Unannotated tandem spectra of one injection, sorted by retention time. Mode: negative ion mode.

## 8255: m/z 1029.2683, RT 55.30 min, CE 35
dominant at m/z 985.336 659.002 967.582 900.349 897.483 815.275.
intermediate at m/z 387.194 927.960 1011.297 943.170 586.482 714.255 713.172.

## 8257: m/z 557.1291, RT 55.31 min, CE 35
dominant at m/z 513.127.
intermediate at m/z 471.249.
minor at m/z 349.200 469.370.

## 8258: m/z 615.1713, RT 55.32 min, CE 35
dominant at m/z 427.323 469.198 471.149 509.313.
intermediate at m/z 425.109 571.288 307.154 349.264 451.222.
minor at m/z 513.075 389.370 552.876 325.189.

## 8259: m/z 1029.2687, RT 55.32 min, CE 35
dominant at m/z 764.879 985.420 1011.578 853.409.
intermediate at m/z 635.452 983.657 953.618 883.549 1001.397 889.382 657.340 849.543 569.192 941.145.

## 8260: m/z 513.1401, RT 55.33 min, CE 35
dominant at m/z 470.152 163.059 350.245 349.206.
intermediate at m/z 164.032 326.123.
minor at m/z 496.476 184.881 204.050 161.039.

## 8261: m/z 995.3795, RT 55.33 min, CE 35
dominant at m/z 950.307.
intermediate at m/z 951.311 977.266 974.262 856.554 908.847 563.504 605.245 965.497 566.557 623.304 978.852 817.405.
minor at m/z 615.288 617.043 819.714 762.602 671.729 564.356 697.344 325.182 771.483.

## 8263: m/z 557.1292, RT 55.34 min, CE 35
dominant at m/z 513.090.
minor at m/z 471.270 349.160 469.231.

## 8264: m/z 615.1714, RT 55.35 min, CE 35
dominant at m/z 427.267 469.201 471.235 509.234.
intermediate at m/z 425.236 307.122 571.194 513.220 553.293 451.271 349.161.
minor at m/z 389.207 325.162.

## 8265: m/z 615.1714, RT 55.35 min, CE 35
dominant at m/z 427.235 469.240 471.146 470.214 509.251 425.188.
intermediate at m/z 428.227 571.174 307.166 510.321 472.202 451.268 572.268 513.041 349.216.
minor at m/z 426.180 553.205 389.034 452.223 407.317 514.285 308.306.

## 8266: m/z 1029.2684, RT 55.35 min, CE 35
dominant at m/z 997.272 853.501 720.946 984.899 1011.476 808.865.

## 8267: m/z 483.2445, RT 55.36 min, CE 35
dominant at m/z 437.295.

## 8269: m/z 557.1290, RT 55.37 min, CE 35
dominant at m/z 513.206.
intermediate at m/z 471.217.
minor at m/z 349.152 163.008.

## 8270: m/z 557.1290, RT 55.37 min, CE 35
dominant at m/z 514.133.
intermediate at m/z 513.143.
minor at m/z 472.201 350.203 349.197 470.170.

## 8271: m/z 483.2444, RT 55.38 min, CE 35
dominant at m/z 437.315.

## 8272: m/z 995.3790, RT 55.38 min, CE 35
dominant at m/z 950.372 951.344.
intermediate at m/z 629.188 963.470 973.082 624.378 976.834 906.544 672.486 339.200 429.262 769.761 922.772 971.120 860.729 859.986 544.972 948.884 437.439 563.159 387.267 591.736.

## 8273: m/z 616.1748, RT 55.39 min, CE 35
dominant at m/z 427.268 469.214 471.178 509.266 425.182.
intermediate at m/z 428.278 470.261 571.187 307.211 472.269 510.278 426.403 513.082 451.310 553.069 349.189.
minor at m/z 572.299 325.232 554.215.

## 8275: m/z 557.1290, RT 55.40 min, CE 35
dominant at m/z 514.185 513.154.
minor at m/z 350.211 472.101 471.226.

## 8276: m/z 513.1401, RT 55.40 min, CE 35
dominant at m/z 349.139 163.052 469.281.
intermediate at m/z 325.142.
minor at m/z 186.871.

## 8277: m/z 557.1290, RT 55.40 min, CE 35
dominant at m/z 515.215.
intermediate at m/z 514.320.
minor at m/z 473.323 513.222.

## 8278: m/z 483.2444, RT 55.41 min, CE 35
dominant at m/z 437.385.

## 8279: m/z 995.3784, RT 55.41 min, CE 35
dominant at m/z 950.620 951.401 858.372 965.458.
intermediate at m/z 563.503 745.610 875.401 923.983 870.117 413.263 979.376 315.189 871.440 504.339 909.310 589.754 906.519 977.220 959.076 739.194 654.367 553.580.

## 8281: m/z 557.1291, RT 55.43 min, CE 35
dominant at m/z 514.139 513.142.
intermediate at m/z 472.227.
minor at m/z 350.321 470.290 163.060 471.203 349.191.

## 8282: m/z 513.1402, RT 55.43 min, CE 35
dominant at m/z 349.113 469.213 162.943.
intermediate at m/z 325.032.

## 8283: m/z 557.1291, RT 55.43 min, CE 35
dominant at m/z 515.153.
minor at m/z 473.177 513.202.

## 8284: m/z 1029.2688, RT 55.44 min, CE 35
dominant at m/z 986.528 942.851 997.033 573.401 908.382 315.180 515.170 717.061.
intermediate at m/z 858.471 834.750 609.648 1012.824.

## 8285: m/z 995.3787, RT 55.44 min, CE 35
dominant at m/z 897.748 688.283 786.399 849.799 952.318 550.896 547.081 950.320 545.480.
intermediate at m/z 789.469 420.111 605.200 951.378 425.318 964.710 977.205 427.467 792.542 597.486 409.319 380.209 692.143.

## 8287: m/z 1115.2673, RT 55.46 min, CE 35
dominant at m/z 745.337 939.817 616.489 863.450 557.530.
intermediate at m/z 1084.399 727.566 1071.259 1096.663 1082.596.

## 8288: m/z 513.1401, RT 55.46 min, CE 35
dominant at m/z 349.197 469.307 163.010.
intermediate at m/z 325.232.
minor at m/z 409.401 186.991.

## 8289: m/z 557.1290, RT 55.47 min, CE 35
dominant at m/z 515.152.
minor at m/z 513.151 473.299.

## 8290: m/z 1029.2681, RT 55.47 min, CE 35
dominant at m/z 986.392 1012.781 997.513 1007.697 551.502 803.956 968.491.
intermediate at m/z 919.393 567.581 944.777 595.879 984.938 664.492 855.678 1005.309.

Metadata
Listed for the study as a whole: Petroselinum crispum, blank sample
Mass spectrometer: LTQ-FT (Thermo Fisher Scientific)
Sample: organism: Petroselinum crispum; tissue: shoot; cultivar: Paramount; treatment: cultivation shelf grown, 15N labeled
Title: LC-MS analysis of parsley
